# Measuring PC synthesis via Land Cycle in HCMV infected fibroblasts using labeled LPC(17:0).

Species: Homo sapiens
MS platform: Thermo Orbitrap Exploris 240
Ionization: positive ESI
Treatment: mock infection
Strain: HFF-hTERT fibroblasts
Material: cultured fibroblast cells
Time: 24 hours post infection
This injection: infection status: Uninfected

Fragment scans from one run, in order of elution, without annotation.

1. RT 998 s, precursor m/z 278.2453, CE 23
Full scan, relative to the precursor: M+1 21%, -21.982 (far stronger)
278.2456 ... 100; 269.7453 ... 12; 263.7938 ... 13; 202.0776 ... 70; 160.0281 ... 13

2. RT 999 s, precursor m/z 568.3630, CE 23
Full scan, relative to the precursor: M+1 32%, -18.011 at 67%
554.0099 ... 12; 483.2714 ... 100; 180.1611 ... 11; 135.8547 ... 12

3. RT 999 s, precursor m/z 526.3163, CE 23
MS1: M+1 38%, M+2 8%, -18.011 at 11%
442.2279 ... 9; 441.2238 ... 100; 327.2014 ... 9; 313.9409 ... 6; 142.9001 ... 7;
107.9670 ... 18; 104.9345 ... 6; 63.0632 ... 7

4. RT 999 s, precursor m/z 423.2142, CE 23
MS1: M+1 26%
423.2139 ... 100; 328.2209 ... 1; 228.9646 ... 1; 178.2277 ... 1; 155.1557 ... 1;
133.0855 ... 1; 89.0595 ... 1; 54.0694 ... 1

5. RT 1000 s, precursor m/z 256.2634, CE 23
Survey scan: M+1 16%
256.2631 ... 100

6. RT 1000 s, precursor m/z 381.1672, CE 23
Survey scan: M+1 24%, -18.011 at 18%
381.3543 ... 3; 381.2971 ... 8; 381.1670 ... 100; 380.3517 ... 2

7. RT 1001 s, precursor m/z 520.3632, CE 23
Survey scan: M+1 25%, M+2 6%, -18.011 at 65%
416.1690 ... 100; 344.3673 ... 100; 187.1945 ... 95; 89.0618 ... 95

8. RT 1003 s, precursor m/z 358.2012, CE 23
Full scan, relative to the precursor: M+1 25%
358.2013 ... 100; 94.0228 ... 28

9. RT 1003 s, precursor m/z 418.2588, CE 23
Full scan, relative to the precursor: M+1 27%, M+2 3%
418.2590 ... 100; 228.9626 ... 99; 227.8239 ... 80; 203.9823 ... 83; 61.9173 ... 74;
60.9019 ... 79

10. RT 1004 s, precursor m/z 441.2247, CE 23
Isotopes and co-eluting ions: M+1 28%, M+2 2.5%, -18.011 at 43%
441.2978 ... 3; 441.2241 ... 100

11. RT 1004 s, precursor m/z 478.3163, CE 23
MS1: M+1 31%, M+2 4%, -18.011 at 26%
228.9674 ... 100; 187.2238 ... 48; 160.1423 ... 46; 150.9546 ... 50; 63.9398 ... 44;
51.0419 ... 49

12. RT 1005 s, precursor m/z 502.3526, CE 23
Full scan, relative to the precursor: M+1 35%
415.0357 ... 80; 299.0626 ... 79; 281.0512 ... 100; 273.7884 ... 65; 228.9687 ... 80;
155.9309 ... 54; 108.0293 ... 62

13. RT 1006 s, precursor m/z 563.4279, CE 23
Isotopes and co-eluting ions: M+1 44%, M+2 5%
563.4277 ... 100; 397.3335 ... 1

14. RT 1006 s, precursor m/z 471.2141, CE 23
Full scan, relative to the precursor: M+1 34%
471.2140 ... 100; 405.3214 ... 4; 392.1771 ... 1; 237.1340 ... 2; 202.0658 ... 3;
151.0247 ... 2; 114.9437 ... 1; 83.0543 ... 1

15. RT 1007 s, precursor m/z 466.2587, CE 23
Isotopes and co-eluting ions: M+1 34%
381.1666 ... 100; 232.1139 ... 33; 228.9689 ... 71; 203.2482 ... 38; 103.0734 ... 37

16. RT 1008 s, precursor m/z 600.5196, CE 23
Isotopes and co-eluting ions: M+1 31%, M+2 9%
354.3393 ... 98; 228.9639 ... 100; 217.8966 ... 87; 144.1732 ... 93; 133.0858 ... 100;
71.0297 ... 96

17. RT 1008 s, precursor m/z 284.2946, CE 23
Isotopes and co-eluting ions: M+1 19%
284.2944 ... 100

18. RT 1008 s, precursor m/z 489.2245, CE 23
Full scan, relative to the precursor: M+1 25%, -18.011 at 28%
489.2243 ... 100; 433.2509 ... 1; 228.9651 ... 1

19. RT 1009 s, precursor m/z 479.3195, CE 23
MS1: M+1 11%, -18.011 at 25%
472.7262 ... 50; 471.8577 ... 69; 394.1646 ... 51; 359.2504 ... 49; 202.0894 ... 100;
77.9598 ... 45; 77.9564 ... 41; 76.0166 ... 50

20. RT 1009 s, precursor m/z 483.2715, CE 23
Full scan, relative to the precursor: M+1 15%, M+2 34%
467.3568 ... 15; 399.1773 ... 100; 195.8549 ... 6; 185.0738 ... 6; 150.1758 ... 7;
107.9668 ... 51; 89.0594 ... 7

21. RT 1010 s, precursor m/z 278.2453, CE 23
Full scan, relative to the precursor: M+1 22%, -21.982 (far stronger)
278.2456 ... 100; 228.9634 ... 27; 99.0081 ... 12; 74.1091 ... 12; 70.0754 ... 13

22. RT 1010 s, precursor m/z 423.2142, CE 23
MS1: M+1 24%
423.2139 ... 100; 285.8123 ... 1; 228.9665 ... 1; 133.0858 ... 1

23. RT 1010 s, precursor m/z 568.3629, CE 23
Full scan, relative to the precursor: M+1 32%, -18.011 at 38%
483.2713 ... 100; 459.4969 ... 10; 326.9271 ... 11; 159.8156 ... 12; 87.0365 ... 12

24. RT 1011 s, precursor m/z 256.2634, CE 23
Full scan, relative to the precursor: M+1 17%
256.2631 ... 100

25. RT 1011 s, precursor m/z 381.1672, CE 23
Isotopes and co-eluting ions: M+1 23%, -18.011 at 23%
381.1670 ... 100; 228.9638 ... 1

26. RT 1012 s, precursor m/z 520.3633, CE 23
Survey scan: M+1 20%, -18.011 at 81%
520.3668 ... 12; 408.0930 ... 11; 373.8504 ... 11; 329.2816 ... 13; 239.9227 ... 12;
228.9631 ... 15; 202.0779 ... 100; 75.8764 ... 11

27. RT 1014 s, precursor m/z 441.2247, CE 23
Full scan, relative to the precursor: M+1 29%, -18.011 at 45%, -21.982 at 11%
441.2976 ... 4; 441.2243 ... 100

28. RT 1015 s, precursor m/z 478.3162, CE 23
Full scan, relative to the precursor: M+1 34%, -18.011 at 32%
415.1429 ... 67; 322.1495 ... 67; 259.0680 ... 60; 228.9679 ... 100; 137.1773 ... 58

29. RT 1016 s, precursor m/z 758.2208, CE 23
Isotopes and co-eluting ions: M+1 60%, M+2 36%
503.1073 ... 64; 429.0879 ... 72; 415.0368 ... 46; 359.0279 ... 40; 355.0699 ... 65;
299.0616 ... 100; 281.0505 ... 44; 239.0956 ... 19; 221.0840 ... 26; 149.0451 ... 20

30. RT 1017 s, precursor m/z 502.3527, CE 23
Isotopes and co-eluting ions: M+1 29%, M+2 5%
415.0375 ... 100; 299.0609 ... 51; 281.0502 ... 35; 203.2001 ... 29; 149.0452 ... 30

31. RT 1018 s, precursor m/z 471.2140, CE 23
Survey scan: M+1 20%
471.2142 ... 100; 405.3199 ... 2; 284.2370 ... 2; 269.7209 ... 1; 228.9614 ... 2;
219.1220 ... 1; 157.9400 ... 1; 125.1308 ... 1; 116.9426 ... 1

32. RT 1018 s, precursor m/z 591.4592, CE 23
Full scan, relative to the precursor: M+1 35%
591.4586 ... 100; 202.0894 ... 1

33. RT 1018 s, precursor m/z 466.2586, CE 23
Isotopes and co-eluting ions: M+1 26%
420.6904 ... 27; 381.1677 ... 100; 210.9997 ... 26; 114.9709 ... 29; 107.9671 ... 63

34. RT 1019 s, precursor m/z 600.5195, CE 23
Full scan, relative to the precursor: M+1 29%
529.1771 ... 53; 354.1177 ... 53; 334.7003 ... 50; 233.8214 ... 50; 228.9628 ... 100;
227.2449 ... 49; 191.8187 ... 58; 159.1571 ... 48; 133.0856 ... 59

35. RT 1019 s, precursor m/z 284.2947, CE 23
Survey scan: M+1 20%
284.2944 ... 100

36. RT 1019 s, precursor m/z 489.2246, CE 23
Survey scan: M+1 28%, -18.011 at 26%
489.2246 ... 100; 433.2501 ... 1; 377.1880 ... 1; 228.9638 ... 1

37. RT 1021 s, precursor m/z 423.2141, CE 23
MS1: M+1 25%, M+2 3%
423.2138 ... 100; 342.1987 ... 1; 286.9859 ... 1; 275.2591 ... 1; 228.9653 ... 1;
133.0863 ... 1; 103.1298 ... 1; 98.0539 ... 1; 89.0595 ... 1

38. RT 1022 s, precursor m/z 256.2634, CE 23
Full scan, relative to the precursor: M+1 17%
256.2632 ... 100

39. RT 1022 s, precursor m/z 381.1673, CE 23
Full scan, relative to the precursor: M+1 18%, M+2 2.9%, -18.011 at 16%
381.3546 ... 2; 381.2969 ... 7; 381.1671 ... 100; 380.3510 ... 3

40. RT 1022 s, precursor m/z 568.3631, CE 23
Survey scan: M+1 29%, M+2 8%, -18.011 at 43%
484.2745 ... 13; 483.2712 ... 100; 476.0606 ... 11; 390.7124 ... 10; 228.9707 ... 11;
109.8787 ... 10

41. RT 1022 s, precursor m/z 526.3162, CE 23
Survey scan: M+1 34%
441.2241 ... 100; 327.2005 ... 9; 313.2318 ... 5; 203.0455 ... 6; 202.0894 ... 10;
189.1544 ... 6; 186.8625 ... 5; 107.9669 ... 19; 100.8537 ... 6

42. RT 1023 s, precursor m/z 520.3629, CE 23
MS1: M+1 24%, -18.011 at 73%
516.7527 ... 99; 408.9897 ... 100; 291.0968 ... 88; 74.0682 ... 87

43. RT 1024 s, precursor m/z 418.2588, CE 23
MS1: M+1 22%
418.2580 ... 56; 288.6862 ... 41; 228.9667 ... 100; 150.1733 ... 40; 122.0082 ... 43;
104.9116 ... 49; 93.9064 ... 38; 83.9139 ... 37

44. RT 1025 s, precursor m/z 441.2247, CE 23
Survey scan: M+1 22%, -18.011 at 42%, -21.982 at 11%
441.2979 ... 3; 441.2243 ... 100

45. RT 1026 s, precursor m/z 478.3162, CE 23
358.7471 ... 91; 355.2419 ... 83; 327.6947 ... 88; 192.8798 ... 95; 145.9300 ... 86;
116.0680 ... 100

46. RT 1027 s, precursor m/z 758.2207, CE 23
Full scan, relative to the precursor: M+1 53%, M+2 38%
503.1071 ... 68; 429.0883 ... 72; 415.0374 ... 39; 359.0283 ... 34; 355.0700 ... 50;
341.0179 ... 21; 299.0617 ... 100; 281.0509 ... 45; 239.0949 ... 15; 221.0844 ... 23

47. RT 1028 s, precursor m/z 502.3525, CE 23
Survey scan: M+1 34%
502.3531 ... 20; 415.0384 ... 51; 335.0873 ... 17; 301.0450 ... 19; 299.0619 ... 56;
281.0517 ... 20; 262.9675 ... 22; 222.8488 ... 17; 202.0771 ... 100; 149.0453 ... 26

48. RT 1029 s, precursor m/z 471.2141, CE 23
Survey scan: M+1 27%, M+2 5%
471.2144 ... 100; 466.8052 ... 1; 405.3202 ... 3; 241.7231 ... 1; 237.1335 ... 3;
219.1227 ... 1; 203.9518 ... 1; 203.0814 ... 1; 202.0782 ... 9; 86.9983 ... 1

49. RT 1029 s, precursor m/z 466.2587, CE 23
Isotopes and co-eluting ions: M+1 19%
381.1683 ... 20; 268.2328 ... 14; 202.0778 ... 100; 133.8517 ... 14; 107.9670 ... 33

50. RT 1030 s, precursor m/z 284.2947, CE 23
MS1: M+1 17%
284.2944 ... 100

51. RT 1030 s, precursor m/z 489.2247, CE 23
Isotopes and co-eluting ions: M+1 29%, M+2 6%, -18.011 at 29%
489.2243 ... 100; 433.2503 ... 1; 377.1866 ... 1

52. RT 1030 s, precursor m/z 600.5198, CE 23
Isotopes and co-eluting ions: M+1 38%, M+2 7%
600.5118 ... 98; 473.5099 ... 59; 409.3689 ... 64; 324.2289 ... 62; 282.1490 ... 55;
258.1508 ... 53; 228.9704 ... 100; 228.9577 ... 78; 89.0595 ... 65; 65.9539 ... 53

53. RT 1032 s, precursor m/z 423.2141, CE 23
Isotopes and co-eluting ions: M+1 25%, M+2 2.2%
423.2140 ... 100; 371.9606 ... 1; 286.8346 ... 1; 271.2413 ... 1; 235.2295 ... 1;
228.9627 ... 1; 199.9167 ... 1; 133.0858 ... 1; 89.0597 ... 1; 59.0354 ... 1

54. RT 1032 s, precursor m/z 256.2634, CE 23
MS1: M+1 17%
256.2631 ... 100

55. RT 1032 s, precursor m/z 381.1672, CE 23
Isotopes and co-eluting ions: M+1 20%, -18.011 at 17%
381.1671 ... 100; 228.9651 ... 1

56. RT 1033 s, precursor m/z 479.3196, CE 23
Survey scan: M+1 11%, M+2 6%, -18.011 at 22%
450.7763 ... 53; 424.9561 ... 52; 307.3389 ... 55; 284.8195 ... 49; 274.7381 ... 61;
202.0892 ... 100; 139.9754 ... 50; 91.0833 ... 56; 83.8682 ... 54

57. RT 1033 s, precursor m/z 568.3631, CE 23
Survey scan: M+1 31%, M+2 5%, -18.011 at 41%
483.2709 ... 100; 435.8405 ... 10; 345.3260 ... 9; 206.9979 ... 9; 172.9930 ... 9;
114.8795 ... 9; 111.0567 ... 9

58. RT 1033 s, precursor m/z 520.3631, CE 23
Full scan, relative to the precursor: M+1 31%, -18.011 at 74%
198.7696 ... 73; 118.0348 ... 100; 102.1998 ... 77; 88.7685 ... 75; 76.2299 ... 70;
67.6467 ... 78

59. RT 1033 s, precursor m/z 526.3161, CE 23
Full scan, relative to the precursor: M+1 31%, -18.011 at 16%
442.2277 ... 11; 441.2244 ... 100; 384.2542 ... 6; 334.8047 ... 6; 327.2024 ... 9;
203.8069 ... 5; 189.7896 ... 6; 132.0303 ... 5; 123.8822 ... 5; 107.9671 ... 21

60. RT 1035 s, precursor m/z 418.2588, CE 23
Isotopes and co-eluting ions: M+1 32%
102.1268 ... 89; 95.0905 ... 100

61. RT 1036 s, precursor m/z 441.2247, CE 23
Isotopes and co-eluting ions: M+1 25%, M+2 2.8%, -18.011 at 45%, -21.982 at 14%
441.2972 ... 3; 441.2242 ... 100; 441.1906 ... 5

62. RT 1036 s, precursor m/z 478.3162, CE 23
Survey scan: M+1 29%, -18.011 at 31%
466.9271 ... 83; 79.0506 ... 82; 70.9463 ... 75; 51.9641 ... 100

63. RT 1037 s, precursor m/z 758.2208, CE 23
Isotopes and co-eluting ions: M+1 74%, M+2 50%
503.1076 ... 53; 429.0891 ... 60; 415.0365 ... 52; 359.0285 ... 42; 355.0700 ... 49;
299.0616 ... 100; 281.0511 ... 51; 239.0951 ... 15; 221.0849 ... 16; 149.0449 ... 19

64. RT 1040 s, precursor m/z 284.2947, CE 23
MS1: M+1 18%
284.2946 ... 100

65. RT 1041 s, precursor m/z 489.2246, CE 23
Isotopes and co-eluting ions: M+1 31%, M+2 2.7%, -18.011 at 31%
489.2244 ... 100; 433.2511 ... 1; 377.1882 ... 1; 228.9623 ... 1; 202.0895 ... 1

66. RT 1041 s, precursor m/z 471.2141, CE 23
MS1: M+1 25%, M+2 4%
471.2140 ... 100; 443.7142 ... 1; 237.1336 ... 2; 228.9696 ... 2; 189.1861 ... 1;
106.8903 ... 1; 102.1275 ... 1

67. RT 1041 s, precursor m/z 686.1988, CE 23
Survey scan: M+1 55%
686.2010 ... 20; 431.0864 ... 100; 430.0881 ... 28; 429.0869 ... 45; 361.0269 ... 28;
359.0276 ... 23; 357.0680 ... 31; 356.0706 ... 19; 355.0704 ... 35; 239.0953 ... 19

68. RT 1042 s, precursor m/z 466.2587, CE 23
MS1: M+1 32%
381.1679 ... 100; 298.7440 ... 45; 274.0985 ... 39; 228.9687 ... 61; 202.0893 ... 76;
150.8750 ... 51; 107.9664 ... 47; 76.9391 ... 45; 74.9747 ... 39; 61.9153 ... 40

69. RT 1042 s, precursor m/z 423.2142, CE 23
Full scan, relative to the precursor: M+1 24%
423.2140 ... 100; 401.0949 ... 1; 368.9388 ... 1; 228.9723 ... 1; 202.0895 ... 1;
133.0858 ... 1; 112.1398 ... 1; 102.8593 ... 1; 89.0596 ... 1

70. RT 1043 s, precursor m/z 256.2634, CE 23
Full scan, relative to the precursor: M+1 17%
256.2634 ... 100

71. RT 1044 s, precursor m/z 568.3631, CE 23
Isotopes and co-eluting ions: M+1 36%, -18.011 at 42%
483.2709 ... 100; 475.8469 ... 10; 468.7604 ... 8; 322.8434 ... 10; 202.0776 ... 56;
153.9672 ... 9; 72.0732 ... 8

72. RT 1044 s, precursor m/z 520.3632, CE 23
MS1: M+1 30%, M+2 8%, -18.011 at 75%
495.5380 ... 19; 447.0049 ... 20; 335.1306 ... 26; 287.8925 ... 18; 228.9701 ... 35;
202.0781 ... 100; 160.0251 ... 20; 137.9619 ... 19; 100.9980 ... 20

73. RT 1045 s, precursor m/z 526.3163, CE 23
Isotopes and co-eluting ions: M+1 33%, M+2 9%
442.2302 ... 5; 441.2247 ... 100; 424.8878 ... 5; 327.2010 ... 10; 202.1326 ... 6;
202.0782 ... 30; 150.8162 ... 6; 133.0865 ... 5; 107.9671 ... 16; 89.0600 ... 6

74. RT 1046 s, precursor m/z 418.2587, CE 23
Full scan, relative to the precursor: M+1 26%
418.2607 ... 93; 228.9679 ... 100; 78.8913 ... 61

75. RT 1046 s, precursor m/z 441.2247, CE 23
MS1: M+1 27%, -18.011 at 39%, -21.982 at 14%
441.2978 ... 3; 441.2244 ... 100; 441.1913 ... 5

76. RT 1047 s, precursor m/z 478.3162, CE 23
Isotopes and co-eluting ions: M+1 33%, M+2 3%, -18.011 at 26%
461.0215 ... 78; 458.6930 ... 81; 391.1968 ... 89; 344.2434 ... 89; 304.7800 ... 78;
300.9235 ... 89; 277.1226 ... 84; 128.8751 ... 78; 74.1008 ... 100; 52.9634 ... 98

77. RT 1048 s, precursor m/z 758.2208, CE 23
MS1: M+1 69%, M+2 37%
503.1071 ... 66; 429.0884 ... 61; 415.0358 ... 47; 359.0288 ... 32; 355.0699 ... 52;
341.0183 ... 17; 299.0617 ... 100; 281.0508 ... 46; 239.0952 ... 22; 221.0842 ... 25

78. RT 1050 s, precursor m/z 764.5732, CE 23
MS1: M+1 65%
748.0587 ... 3; 663.4528 ... 24; 607.3906 ... 11; 551.3264 ... 5; 491.3744 ... 4;
466.5723 ... 4; 407.9554 ... 3; 202.0894 ... 5; 102.1277 ... 100; 85.1012 ... 5

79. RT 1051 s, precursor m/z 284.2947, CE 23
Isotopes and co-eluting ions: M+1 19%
284.2943 ... 100

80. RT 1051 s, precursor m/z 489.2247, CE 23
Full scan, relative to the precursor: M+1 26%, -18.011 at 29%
489.2242 ... 100; 433.2484 ... 1; 377.1867 ... 1

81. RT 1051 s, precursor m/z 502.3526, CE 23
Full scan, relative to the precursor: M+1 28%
493.3347 ... 38; 415.0373 ... 100; 371.1269 ... 36; 299.0626 ... 68; 281.0520 ... 37;
162.9249 ... 39; 149.0447 ... 44

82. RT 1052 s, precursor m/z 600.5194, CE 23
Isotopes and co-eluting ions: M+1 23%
415.2537 ... 100; 401.6807 ... 75; 374.6893 ... 68; 245.7567 ... 73; 78.0166 ... 64

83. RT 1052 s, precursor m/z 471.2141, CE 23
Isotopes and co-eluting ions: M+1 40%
471.2134 ... 100; 414.3291 ... 1; 405.3192 ... 2; 237.1333 ... 3; 163.9857 ... 1;
160.8158 ... 1; 141.1475 ... 1; 130.9786 ... 1; 120.9243 ... 1; 79.0157 ... 1

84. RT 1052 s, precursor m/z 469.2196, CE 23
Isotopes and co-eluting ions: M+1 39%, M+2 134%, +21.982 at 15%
469.2193 ... 100; 256.0202 ... 2; 237.1795 ... 2; 232.8716 ... 2; 137.9220 ... 2;
99.9304 ... 2; 84.0836 ... 2

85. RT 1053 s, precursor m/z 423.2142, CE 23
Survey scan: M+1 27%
423.2139 ... 100; 387.8060 ... 1; 361.8776 ... 1; 228.9640 ... 1; 171.1008 ... 1;
133.8693 ... 1; 133.0859 ... 1; 89.0596 ... 1

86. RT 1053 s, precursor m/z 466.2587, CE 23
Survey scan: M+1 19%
381.1679 ... 100; 359.6767 ... 32; 340.8264 ... 36; 265.9241 ... 29; 202.0893 ... 58;
202.0660 ... 73; 136.0051 ... 31; 107.9668 ... 60; 75.0378 ... 32

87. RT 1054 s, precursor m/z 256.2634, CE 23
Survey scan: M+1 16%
256.2632 ... 100

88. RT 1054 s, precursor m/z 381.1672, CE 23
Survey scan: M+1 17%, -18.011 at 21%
381.3542 ... 2; 381.2977 ... 8; 381.1671 ... 100; 380.3530 ... 2

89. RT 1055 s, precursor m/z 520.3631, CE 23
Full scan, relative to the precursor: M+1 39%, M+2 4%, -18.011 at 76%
311.6902 ... 93; 289.7557 ... 100; 126.0869 ... 86; 90.0166 ... 91

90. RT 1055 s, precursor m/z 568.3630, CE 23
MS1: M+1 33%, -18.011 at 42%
483.2716 ... 100; 403.9954 ... 9; 385.9625 ... 9; 383.4382 ... 10; 276.0237 ... 9;
261.8825 ... 8; 252.7868 ... 10; 228.9669 ... 15; 107.9668 ... 11; 104.8481 ... 11

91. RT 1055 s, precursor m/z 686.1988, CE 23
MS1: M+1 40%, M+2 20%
431.0869 ... 100; 430.0876 ... 35; 429.0880 ... 44; 361.0266 ... 20; 359.0287 ... 22;
357.0672 ... 36; 356.0707 ... 18; 355.0704 ... 40; 343.0153 ... 14; 239.0950 ... 17

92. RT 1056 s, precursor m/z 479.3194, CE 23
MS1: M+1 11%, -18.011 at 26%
433.7234 ... 82; 334.9578 ... 86; 243.1645 ... 92; 241.1456 ... 81; 228.9633 ... 90;
184.1134 ... 82; 115.0688 ... 100; 104.9462 ... 91

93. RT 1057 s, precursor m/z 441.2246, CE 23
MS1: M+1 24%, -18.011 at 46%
441.2966 ... 2; 441.2245 ... 100; 441.1913 ... 5

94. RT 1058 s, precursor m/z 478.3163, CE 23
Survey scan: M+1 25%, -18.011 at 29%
261.1320 ... 57; 228.9670 ... 100; 164.2476 ... 51; 163.4281 ... 51; 140.4706 ... 47;
96.3090 ... 46; 74.6516 ... 56; 72.7374 ... 48; 62.9219 ... 50; 52.7366 ... 49

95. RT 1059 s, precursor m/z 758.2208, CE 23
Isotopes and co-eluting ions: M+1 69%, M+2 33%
503.1075 ... 57; 429.0886 ... 65; 415.0368 ... 47; 359.0280 ... 49; 355.0699 ... 43;
341.0189 ... 17; 299.0618 ... 100; 281.0513 ... 47; 221.0841 ... 23; 202.0777 ... 33

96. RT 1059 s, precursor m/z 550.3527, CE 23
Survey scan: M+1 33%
510.6912 ... 24; 429.9148 ... 26; 330.0367 ... 23; 328.2001 ... 29; 274.1160 ... 27;
249.1638 ... 28; 203.0812 ... 35; 202.0783 ... 100; 183.0513 ... 25

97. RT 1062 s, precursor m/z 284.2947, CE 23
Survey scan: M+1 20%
284.2944 ... 100

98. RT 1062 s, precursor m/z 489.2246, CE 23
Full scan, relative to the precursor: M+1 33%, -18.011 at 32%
489.2244 ... 100; 433.2499 ... 1; 377.1876 ... 1

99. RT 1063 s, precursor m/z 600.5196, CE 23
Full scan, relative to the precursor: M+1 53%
531.8261 ... 72; 415.2508 ... 94; 314.8304 ... 87; 141.1459 ... 73; 133.0863 ... 100

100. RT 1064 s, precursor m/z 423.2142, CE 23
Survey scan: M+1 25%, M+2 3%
423.2138 ... 100; 228.9650 ... 1; 202.0658 ... 1; 185.1886 ... 1; 133.0863 ... 1;
107.9388 ... 1; 89.0597 ... 1; 85.1009 ... 1; 79.0958 ... 1; 70.0675 ... 1
